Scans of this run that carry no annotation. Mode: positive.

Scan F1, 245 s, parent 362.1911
209.0452	305
263.0775	350
362.1911	999

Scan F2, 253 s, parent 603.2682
209.0503	27
227.0587	393
228.0611	28
245.0690	622
246.0714	95
247.0793	24
263.0786	348
264.0808	34
415.1633	999
416.1661	197
417.1662	50
433.1752	26
434.1874	22

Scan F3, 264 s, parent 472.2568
177.1081	49
469.2512	64
469.7405	67
472.2553	999

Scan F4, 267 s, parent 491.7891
133.0850	762
144.0749	999
177.1158	524
221.1342	538

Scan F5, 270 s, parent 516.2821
133.0856	56
144.0743	53
177.1140	37
188.1062	34
218.0990	36
513.2751	32
513.7739	68
514.2569	31
516.2827	999

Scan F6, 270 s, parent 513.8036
133.0849	793
166.0870	563
177.1125	999
196.0870	652
221.1413	596

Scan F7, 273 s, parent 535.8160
133.0845	633
144.0758	999

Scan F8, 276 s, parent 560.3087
133.0878	145
177.1107	77
560.3089	999

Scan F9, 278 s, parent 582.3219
144.0753	84
166.0896	38
177.1130	90
582.3206	999

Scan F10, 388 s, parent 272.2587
104.0707	197
272.2586	999

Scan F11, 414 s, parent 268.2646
211.2064	125
268.2623	999

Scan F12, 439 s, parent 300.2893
104.0706	187
300.2893	999

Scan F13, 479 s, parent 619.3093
499.3618	95
500.3617	54
539.3527	30
619.3086	999

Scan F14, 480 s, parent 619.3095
339.2318	12
499.3577	86
500.3620	27
539.3521	24
619.3098	999

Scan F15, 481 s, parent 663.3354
309.1278	12
543.3875	44
544.3834	19
561.3859	16
563.3986	19
663.3358	999

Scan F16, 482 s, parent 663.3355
133.0892	17
543.3896	59
544.3873	28
561.3925	21
562.4036	13
563.4066	20
663.3355	999

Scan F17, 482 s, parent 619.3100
133.0820	45
177.1135	41
233.1877	35
499.3576	70
500.3638	51
515.3536	35
619.3095	999

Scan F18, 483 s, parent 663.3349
133.0843	28
543.3848	53
663.3356	999

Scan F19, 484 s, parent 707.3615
587.4024	26
605.4241	32
606.4142	23
607.4359	47
707.3595	999

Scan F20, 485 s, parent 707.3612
587.4113	54
605.4232	36
606.4250	21
607.4291	39
707.3604	999

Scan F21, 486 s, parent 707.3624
587.4104	30
607.4332	46
707.3642	999

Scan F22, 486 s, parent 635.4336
133.0833	39
177.1160	28
635.4340	999

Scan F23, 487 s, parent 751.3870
631.4326	35
649.4521	50
650.4426	69
651.4589	42
751.3869	999

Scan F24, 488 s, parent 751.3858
649.4467	83
651.4603	52
751.3894	999

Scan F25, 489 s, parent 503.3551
433.1972	27
503.3557	999

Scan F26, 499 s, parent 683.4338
683.4304	999

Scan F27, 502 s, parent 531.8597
121.0618	251
133.0843	332
144.0780	503
169.1957	335
177.1117	999
221.1421	311
291.2230	270
333.1890	494
377.2051	346
400.2761	282
529.3798	261

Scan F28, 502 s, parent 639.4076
639.4084	999

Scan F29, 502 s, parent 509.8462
133.0862	137
144.0768	108
177.1102	85
243.1228	41
289.1627	102
333.1849	55
377.2142	48
421.2162	59
507.3292	999
508.3323	522

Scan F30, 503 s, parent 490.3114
133.0865	97
166.0883	53
177.1133	56
188.1076	45
287.1430	36
289.1587	92
333.1874	75
377.2067	62
378.2147	45
419.2271	42
487.2981	62
487.3485	42
487.8042	45
490.3105	999

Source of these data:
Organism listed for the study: Homo sapiens
Instrument: maXis
Material: child mattress dust
Health: no asthma
Title: Mattress Dust
